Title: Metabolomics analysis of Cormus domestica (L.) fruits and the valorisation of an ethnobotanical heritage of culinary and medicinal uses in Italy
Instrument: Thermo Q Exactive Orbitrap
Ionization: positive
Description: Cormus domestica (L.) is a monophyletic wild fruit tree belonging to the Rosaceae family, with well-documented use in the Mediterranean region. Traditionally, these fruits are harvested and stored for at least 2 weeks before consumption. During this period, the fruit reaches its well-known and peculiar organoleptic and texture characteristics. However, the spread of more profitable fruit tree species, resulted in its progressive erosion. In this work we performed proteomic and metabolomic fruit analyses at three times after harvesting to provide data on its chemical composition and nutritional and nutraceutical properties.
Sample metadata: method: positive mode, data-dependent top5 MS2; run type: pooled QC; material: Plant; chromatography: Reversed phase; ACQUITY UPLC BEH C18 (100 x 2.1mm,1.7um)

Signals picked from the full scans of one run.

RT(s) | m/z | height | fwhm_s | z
640 | 177.1635 | 8.1e5 | 4 | -
640 | 187.0573 | 5.5e5 | 42 | -
641 | 325.2711 | 5.0e6 | 6 | 1
641 | 313.2731 | 1.7e6 | 9 | -
641 | 584.4723 | 9.0e5 | 6 | -
642 | 268.2633 | 6.1e6 | 2 | -
642 | 501.3753 | 5.1e6 | 6 | 1
642 | 545.4012 | 4.0e6 | 6 | 1
642 | 408.3681 | 1.7e6 | 6 | -
642 | 496.4201 | 1.6e6 | 6 | 1
642 | 540.4459 | 1.6e6 | 6 | -
642 | 162.9914 | 1.2e6 | 10 | -
642 | 364.3420 | 8.0e5 | 6 | -
642 | 363.2863 | 5.7e5 | 17 | -
643 | 247.2419 | 5.1e6 | 2 | -
643 | 350.2530 | 4.2e6 | 3 | -
643 | 677.4794 | 1.1e6 | 6 | 1
643 | 301.0745 | 1.0e6 | 9 | -
643 | 100.0755 | 8.2e5 | 4 | -
643 | 279.0933 | 8.2e5 | 10 | -
643 | 628.4986 | 8.2e5 | 6 | -
643 | 391.3412 | 8.1e5 | 6 | -
643 | 151.0962 | 8.1e5 | 6 | -
643 | 435.3444 | 7.5e5 | 3 | -
643 | 163.1479 | 6.9e5 | 5 | -
643 | 672.5237 | 6.0e5 | 4 | -
643 | 582.4124 | 6.0e5 | 4 | -
643 | 109.0646 | 5.6e5 | 14 | -
644 | 313.3204 | 5.0e6 | 4 | 1
644 | 76.0640 | 4.4e6 | 3 | -
644 | 361.2347 | 4.2e6 | 3 | -
644 | 341.3527 | 4.0e6 | 4 | 1
644 | 394.1927 | 3.8e6 | 3 | -
644 | 434.2183 | 3.7e6 | 3 | -
644 | 440.2355 | 3.7e6 | 3 | -
644 | 382.2031 | 3.6e6 | 3 | 1
644 | 382.2790 | 3.2e6 | 3 | -
644 | 589.4273 | 2.5e6 | 6 | 1
644 | 91.4605 | 2.3e6 | 4 | -
644 | 381.2069 | 1.9e6 | 3 | -
644 | 502.2063 | 1.9e6 | 3 | -
644 | 325.3213 | 1.9e6 | 3 | -
644 | 633.4537 | 1.8e6 | 6 | 1
644 | 574.5351 | 1.2e6 | 4 | -
644 | 458.1851 | 1.1e6 | 3 | -
644 | 489.3909 | 7.0e5 | 6 | -
644 | 721.5062 | 6.3e5 | 8 | -
644 | 356.2793 | 3.0e6 | 4 | -
644 | 449.3592 | 3.0e6 | 4 | -
644 | 452.3938 | 1.5e6 | 6 | -
644 | 475.3751 | 7.1e5 | 4 | -
645 | 331.2839 | 2.5e6 | 5 | -
645 | 447.3438 | 2.4e6 | 5 | -
645 | 339.2886 | 2.3e6 | 2 | -
645 | 357.2992 | 2.3e6 | 2 | -
645 | 415.2359 | 1.9e6 | 5 | -
645 | 421.2532 | 1.8e6 | 5 | -
645 | 149.0230 | 1.5e6 | 14 | -
647 | 347.2553 | 1.8e6 | 6 | -
647 | 293.2470 | 7.6e5 | 4 | -
648 | 249.1846 | 6.1e6 | 3 | 1
648 | 393.1981 | 2.0e6 | 2 | -
648 | 384.3102 | 1.5e6 | 4 | -
648 | 265.1794 | 1.0e6 | 5 | -
648 | 400.3050 | 9.9e5 | 3 | -
648 | 135.0802 | 9.8e5 | 3 | -
648 | 281.2456 | 5.5e5 | 7 | -
648 | 361.2344 | 4.0e6 | 4 | -
648 | 483.3801 | 2.5e6 | 3 | -
649 | 308.2944 | 6.3e6 | 3 | -
649 | 357.2994 | 2.2e6 | 3 | -
649 | 374.3260 | 2.1e6 | 5 | -
649 | 441.2519 | 1.8e6 | 6 | -
649 | 447.2687 | 1.5e6 | 5 | -
649 | 309.2761 | 7.9e5 | 2 | -
650 | 509.3595 | 2.3e6 | 4 | -
650 | 337.2708 | 1.0e6 | 4 | -
650 | 377.3019 | 7.9e5 | 4 | -
650 | 473.3961 | 6.1e5 | 9 | -
651 | 228.1955 | 5.5e6 | 3 | -
651 | 250.1774 | 3.6e6 | 3 | -
651 | 466.5340 | 2.1e6 | 3 | -
652 | 104.1068 | 4.9e6 | 3 | -
652 | 367.2814 | 1.7e6 | 8 | -
652 | 475.4117 | 1.6e6 | 4 | -
652 | 503.4063 | 7.1e5 | 9 | -
652 | 406.3285 | 1.6e6 | 4 | -
652 | 149.0181 | 5.6e5 | 10 | -
653 | 323.2553 | 2.4e6 | 3 | -
653 | 305.2448 | 1.7e6 | 3 | -
653 | 377.2113 | 9.8e5 | 6 | -
654 | 162.9914 | 9.9e5 | 9 | -
655 | 408.3078 | 5.2e6 | 2 | -
655 | 228.1955 | 3.1e6 | 2 | -
655 | 250.1774 | 2.4e6 | 2 | -
656 | 417.3696 | 2.9e6 | 3 | 1
656 | 351.2865 | 6.1e5 | 3 | -
656 | 349.2709 | 1.9e6 | 4 | -
657 | 429.2759 | 1.6e6 | 5 | 1
657 | 491.4066 | 7.8e5 | 5 | -
658 | 125.9860 | 4.3e6 | 118 | -
658 | 447.3803 | 1.7e6 | 3 | -
658 | 408.3466 | 1.1e6 | 5 | -
658 | 436.3778 | 9.4e5 | 4 | -
659 | 471.3652 | 1.5e6 | 3 | -
659 | 427.3388 | 1.2e6 | 3 | -
660 | 383.3127 | 8.9e5 | 4 | -
661 | 508.5808 | 1.9e6 | 4 | -
661 | 353.2359 | 1.8e6 | 2 | -
662 | 475.2358 | 5.9e6 | 3 | -
662 | 279.1588 | 5.3e6 | 4 | -
662 | 422.3260 | 2.7e6 | 3 | -
662 | 167.0331 | 1.8e6 | 4 | -
663 | 455.2674 | 5.7e6 | 2 | -
663 | 432.3677 | 5.1e6 | 3 | -
663 | 259.1901 | 4.3e6 | 3 | -
663 | 430.3883 | 4.2e6 | 2 | -
663 | 129.0545 | 2.6e6 | 4 | -
663 | 143.0700 | 2.0e6 | 3 | -
663 | 147.0648 | 1.7e6 | 4 | -
663 | 273.2056 | 1.5e6 | 3 | -
663 | 101.0595 | 1.2e6 | 4 | -
663 | 175.0962 | 1.2e6 | 2 | -
663 | 217.1430 | 5.4e5 | 72 | -
664 | 304.2995 | 2.0e6 | 6 | -
664 | 162.9913 | 9.9e5 | 5 | -
664 | 332.3308 | 5.7e5 | 21 | -
664 | 693.4906 | 3.1e6 | 5 | -
665 | 561.4120 | 5.6e6 | 4 | -
665 | 605.4382 | 4.5e6 | 3 | -
665 | 517.3858 | 4.4e6 | 2 | -
666 | 338.3412 | 1.5e6 | 3 | -
667 | 449.2891 | 6.6e6 | 3 | 1
667 | 338.2837 | 1.3e6 | 2 | -
667 | 536.6121 | 1.7e6 | 3 | 1
668 | 149.0056 | 7.9e5 | 30 | -
668 | 116.9813 | 6.3e5 | 50 | -
669 | 519.3646 | 6.0e5 | 3 | -
671 | 141.9583 | 1.2e6 | 75 | -
671 | 140.0679 | 6.6e5 | 55 | -
671 | 324.3257 | 4.4e6 | 3 | -
671 | 346.3076 | 3.5e6 | 3 | -
674 | 149.0229 | 1.9e6 | 8 | -
675 | 334.3076 | 1.8e6 | 3 | -
675 | 312.3257 | 1.7e6 | 3 | -
675 | 350.3413 | 1.5e6 | 2 | -
675 | 478.3884 | 2.0e6 | 9 | 1
675 | 831.5736 | 7.0e5 | 6 | 1
676 | 464.3728 | 2.2e6 | 9 | -
676 | 457.2708 | 1.9e6 | 7 | 1
676 | 859.6047 | 6.1e5 | 4 | -
676 | 509.2846 | 6.1e5 | 7 | -
676 | 811.6051 | 5.4e5 | 6 | 1
677 | 372.3183 | 5.6e5 | 24 | -
678 | 579.4222 | 1.8e6 | 3 | -
679 | 433.3300 | 8.0e5 | 8 | -
679 | 492.4037 | 6.8e5 | 11 | -
680 | 297.2785 | 6.4e5 | 3 | -
681 | 455.3125 | 3.9e6 | 7 | 1
682 | 149.0060 | 7.9e5 | 16 | -
682 | 116.9815 | 6.5e5 | 16 | -
683 | 149.0229 | 2.0e6 | 9 | -
684 | 485.3594 | 8.0e5 | 5 | -
686 | 162.9915 | 1.1e6 | 22 | -
686 | 425.3596 | 8.8e5 | 2 | -
689 | 465.3334 | 2.7e6 | 2 | 1
689 | 472.4354 | 2.1e6 | 2 | -
689 | 444.4040 | 1.9e6 | 2 | -
690 | 407.3490 | 2.5e6 | 3 | -
690 | 374.3387 | 2.1e6 | 2 | -
690 | 162.9914 | 1.1e6 | 4 | -
690 | 116.9900 | 6.3e5 | 31 | -
692 | 469.3283 | 3.4e6 | 4 | 1
692 | 433.3645 | 3.3e6 | 3 | -
692 | 447.3441 | 3.2e6 | 6 | 1
693 | 162.9914 | 1.1e6 | 9 | -
695 | 441.3331 | 2.7e6 | 2 | -
696 | 149.0063 | 1.0e6 | 44 | -
698 | 171.0624 | 5.5e5 | 75 | -
701 | 149.0060 | 9.2e5 | 29 | -
702 | 149.0228 | 1.6e6 | 3 | -
702 | 469.3282 | 1.6e6 | 2 | -
704 | 610.1834 | 5.0e6 | 3 | 1
706 | 149.0228 | 1.6e6 | 3 | -
706 | 659.5213 | 7.8e5 | 7 | -
707 | 634.8753 | 1.1e6 | 102 | -
707 | 691.5471 | 5.9e5 | 6 | -
711 | 657.5056 | 1.3e6 | 4 | 1
711 | 645.5421 | 7.3e5 | 6 | 1
713 | 191.0312 | 5.4e5 | 103 | -
716 | 684.2019 | 2.4e6 | 3 | -
716 | 116.9901 | 5.7e5 | 11 | -
717 | 740.5214 | 1.7e6 | 3 | -
718 | 149.0229 | 1.6e6 | 14 | -
720 | 637.3679 | 6.7e6 | 3 | 1
720 | 585.3544 | 5.4e6 | 4 | 1
720 | 620.4876 | 2.5e6 | 3 | 1
720 | 305.1380 | 1.8e6 | 3 | -
720 | 631.3506 | 1.6e6 | 3 | -
720 | 337.1640 | 1.2e6 | 3 | 1
720 | 959.6564 | 1.2e6 | 3 | -
720 | 939.6879 | 7.2e5 | 3 | 1
721 | 492.4405 | 3.0e6 | 3 | -
722 | 663.4526 | 6.9e6 | 3 | -
722 | 722.5263 | 5.8e6 | 3 | 1
722 | 513.3699 | 3.8e6 | 3 | -
722 | 708.5107 | 2.8e6 | 3 | -
722 | 736.5418 | 2.3e6 | 3 | -
724 | 108.0806 | 9.4e5 | 121 | -
725 | 149.0229 | 1.7e6 | 7 | -
725 | 130.1224 | 8.1e5 | 117 | -
726 | 463.4478 | 2.0e6 | 3 | -
726 | 141.9583 | 9.0e5 | 10 | -
727 | 75.0996 | 1.3e6 | 123 | -
729 | 758.5685 | 3.3e6 | 3 | -
729 | 780.5503 | 3.3e6 | 3 | -
730 | 716.5214 | 2.7e6 | 3 | -
730 | 738.5034 | 2.5e6 | 3 | -
730 | 377.7377 | 1.8e6 | 3 | -
731 | 149.0069 | 1.1e6 | 13 | -
731 | 211.0936 | 1.0e6 | 129 | -
735 | 116.9817 | 7.4e5 | 30 | -
735 | 209.0781 | 7.2e5 | 134 | -
737 | 149.0229 | 1.6e6 | 10 | -
739 | 242.2838 | 2.1e6 | 115 | 1
742 | 141.9583 | 9.1e5 | 6 | -
742 | 162.9914 | 1.3e6 | 64 | -
742 | 613.4794 | 8.2e5 | 4 | -
743 | 362.9258 | 4.3e6 | 113 | -
743 | 702.8626 | 7.6e5 | 92 | -
745 | 297.1959 | 1.4e6 | 126 | -
746 | 213.1091 | 6.4e5 | 113 | -
749 | 141.9583 | 1.0e6 | 8 | -
749 | 180.1355 | 8.6e5 | 141 | -
749 | 838.6364 | 8.2e5 | 5 | -
749 | 245.0781 | 5.8e5 | 110 | -
750 | 177.9804 | 3.5e6 | 89 | -
751 | 225.1093 | 1.8e6 | 122 | -
751 | 261.1305 | 1.2e6 | 140 | -
751 | 696.8456 | 7.3e5 | 77 | -
751 | 242.9251 | 6.8e5 | 67 | -
752 | 492.8835 | 1.8e6 | 103 | -
752 | 560.8709 | 1.2e6 | 100 | -
752 | 133.0395 | 5.4e5 | 26 | -
753 | 149.0229 | 1.7e6 | 15 | -
753 | 566.8880 | 1.5e6 | 104 | -
753 | 128.1431 | 8.0e5 | 129 | -
753 | 213.1457 | 1.8e6 | 122 | -
755 | 181.0830 | 1.1e6 | 130 | -
756 | 628.8581 | 9.5e5 | 92 | -
756 | 116.9814 | 8.8e5 | 17 | -
757 | 356.9089 | 3.2e6 | 110 | -
757 | 84.0806 | 6.0e5 | 33 | -
757 | 171.0624 | 5.6e5 | 60 | -
757 | 302.2450 | 5.4e5 | 34 | -
757 | 86.0962 | 1.1e6 | 129 | -
757 | 353.1450 | 9.2e5 | 121 | -
757 | 215.1250 | 7.1e5 | 120 | -
757 | 249.1569 | 6.4e5 | 63 | -
757 | 335.1249 | 5.8e5 | 113 | -
758 | 548.5030 | 5.9e6 | 4 | 1
758 | 576.5343 | 3.7e6 | 4 | 1
758 | 217.1042 | 2.0e6 | 146 | -
758 | 475.4136 | 1.7e6 | 3 | -
758 | 560.5031 | 1.6e6 | 3 | -
759 | 216.9223 | 1.4e6 | 123 | -
760 | 430.9131 | 3.9e6 | 107 | -
760 | 498.9005 | 2.3e6 | 105 | -
760 | 631.4691 | 1.6e6 | 3 | -
760 | 281.0480 | 3.3e6 | 122 | -
760 | 852.6523 | 6.6e5 | 3 | -
760 | 161.0562 | 5.4e5 | 67 | -
761 | 116.1432 | 3.6e6 | 135 | -
761 | 204.9567 | 1.6e6 | 115 | -
761 | 80.9477 | 1.0e6 | 118 | -
761 | 245.1145 | 8.3e5 | 120 | -
761 | 305.1569 | 7.5e5 | 134 | -
762 | 641.5106 | 5.9e6 | 3 | 1
762 | 89.1152 | 7.9e5 | 138 | -
763 | 149.0229 | 1.6e6 | 22 | -
764 | 160.0452 | 1.1e6 | 13 | -
764 | 340.9314 | 6.0e5 | 119 | -
764 | 133.0391 | 5.8e5 | 19 | -
765 | 551.4427 | 8.6e5 | 3 | -
765 | 770.8499 | 5.9e5 | 97 | -
767 | 227.9544 | 1.1e6 | 103 | -
768 | 177.9804 | 3.9e6 | 17 | -
768 | 236.0712 | 1.8e6 | 147 | -
768 | 129.0520 | 5.8e6 | 140 | -
768 | 448.8626 | 1.3e6 | 90 | -
768 | 141.9583 | 1.3e6 | 17 | -
768 | 141.0883 | 1.2e6 | 95 | -
769 | 236.9065 | 7.1e5 | 64 | -
771 | 294.9386 | 4.6e6 | 107 | -
771 | 424.8961 | 2.9e6 | 105 | -
771 | 223.0935 | 6.2e5 | 122 | -
772 | 272.9440 | 1.2e6 | 123 | -
772 | 120.1017 | 1.1e6 | 126 | -
772 | 183.0987 | 7.4e5 | 62 | -
772 | 155.1038 | 6.3e5 | 73 | -
772 | 169.0829 | 6.2e5 | 57 | -
773 | 168.9955 | 1.6e6 | 86 | -
773 | 237.1093 | 1.2e6 | 127 | -
774 | 173.0781 | 2.4e6 | 147 | -
774 | 259.0937 | 5.4e5 | 118 | -
774 | 129.0300 | 2.1e6 | 91 | -
775 | 185.1145 | 5.8e6 | 124 | -
775 | 157.0832 | 5.1e6 | 126 | 1
775 | 201.1093 | 2.8e6 | 100 | -
775 | 866.6677 | 1.6e6 | 4 | 1
775 | 253.1406 | 1.5e6 | 128 | -
775 | 139.0727 | 9.7e5 | 38 | -
775 | 450.8593 | 8.7e5 | 66 | -
775 | 197.1143 | 7.2e5 | 62 | -
775 | 187.0574 | 7.1e5 | 63 | -
775 | 133.0298 | 7.1e5 | 5 | -
775 | 281.1720 | 6.8e5 | 119 | -
775 | 516.8499 | 5.6e5 | 73 | -
776 | 119.0187 | 4.1e6 | 69 | -
776 | 591.4951 | 3.3e6 | 4 | -
776 | 380.8753 | 1.3e6 | 71 | -
776 | 241.1405 | 1.3e6 | 125 | -
776 | 200.1335 | 1.2e6 | 68 | -
776 | 107.0370 | 7.5e5 | 60 | -
776 | 859.6393 | 6.2e5 | 5 | -
777 | 171.0988 | 3.4e6 | 119 | -
777 | 110.0085 | 8.4e5 | 66 | -
777 | 133.0301 | 7.8e5 | 8 | -
777 | 106.0403 | 7.1e5 | 56 | -
777 | 157.0468 | 6.1e5 | 118 | -
777 | 169.0466 | 5.9e5 | 103 | -
778 | 183.0625 | 8.5e5 | 121 | -
778 | 170.9573 | 6.5e5 | 96 | -
778 | 554.8540 | 5.5e5 | 67 | -
778 | 152.9468 | 5.6e6 | 107 | -
778 | 151.0813 | 1.3e6 | 68 | -
778 | 486.8665 | 8.5e5 | 53 | -
778 | 133.0291 | 7.5e5 | 79 | -
779 | 137.0656 | 3.6e6 | 78 | -
779 | 341.1567 | 9.3e5 | 127 | -
779 | 387.0563 | 8.8e5 | 109 | -
779 | 382.8721 | 7.1e5 | 71 | -
779 | 251.1249 | 6.1e5 | 118 | -
780 | 184.9731 | 5.1e6 | 107 | -
780 | 302.1440 | 2.5e6 | 71 | -
780 | 350.8919 | 1.7e6 | 33 | -
780 | 418.8792 | 1.1e6 | 36 | -
780 | 237.1456 | 9.2e5 | 129 | -
781 | 142.0347 | 6.8e6 | 91 | 1
781 | 105.0395 | 4.9e6 | 83 | -
781 | 255.1562 | 2.1e6 | 127 | -
781 | 282.9046 | 2.1e6 | 12 | -
781 | 239.1249 | 1.8e6 | 127 | -
781 | 116.9898 | 1.7e6 | 12 | -
781 | 374.8584 | 1.5e6 | 10 | -
781 | 327.1773 | 9.2e5 | 125 | -
781 | 442.8456 | 8.6e5 | 8 | -
781 | 378.8540 | 7.7e5 | 8 | -
781 | 147.0500 | 6.5e5 | 65 | -
781 | 314.9309 | 6.2e5 | 8 | -
781 | 510.8333 | 5.6e5 | 11 | -
781 | 174.0284 | 5.6e5 | 46 | -
781 | 151.0448 | 5.8e6 | 86 | 1
781 | 591.4950 | 5.8e6 | 4 | 1
781 | 246.9435 | 4.1e6 | 8 | -
781 | 244.9007 | 3.5e6 | 59 | -
781 | 119.0551 | 2.5e6 | 65 | -
781 | 246.8976 | 2.3e6 | 54 | -
781 | 278.9697 | 1.9e6 | 7 | -
781 | 214.9171 | 1.7e6 | 8 | -
781 | 145.9535 | 1.7e6 | 28 | -
781 | 308.8682 | 1.7e6 | 9 | -
781 | 248.8963 | 1.3e6 | 58 | -
781 | 310.8669 | 1.3e6 | 9 | -
781 | 174.0608 | 1.0e6 | 66 | -
781 | 376.8553 | 9.1e5 | 9 | -
781 | 185.0311 | 6.2e5 | 8 | -
782 | 131.9611 | 4.6e6 | 24 | -
782 | 306.8711 | 3.5e6 | 9 | -
782 | 143.9965 | 2.2e6 | 11 | -
782 | 163.0273 | 1.7e6 | 18 | -
782 | 235.0849 | 1.3e6 | 12 | -
782 | 197.0781 | 1.2e6 | 128 | -
782 | 190.0383 | 1.2e6 | 12 | -
782 | 294.9043 | 9.1e5 | 14 | -
782 | 157.0017 | 8.1e5 | 14 | -
782 | 338.8974 | 8.0e5 | 8 | -
782 | 124.9757 | 7.8e5 | 12 | -
782 | 112.0068 | 6.9e5 | 7 | -
782 | 186.1178 | 6.3e5 | 73 | -
782 | 264.9541 | 6.2e5 | 6 | -
782 | 136.0040 | 6.2e5 | 8 | -
782 | 139.0632 | 5.9e5 | 58 | -
782 | 217.0743 | 5.3e5 | 5 | -
783 | 70.9803 | 6.3e6 | 14 | -
783 | 102.9700 | 6.0e6 | 15 | -
783 | 88.9908 | 5.7e6 | 14 | -
783 | 161.0292 | 3.2e6 | 76 | -
783 | 162.9915 | 3.2e6 | 8 | -
783 | 239.1613 | 1.7e6 | 128 | -
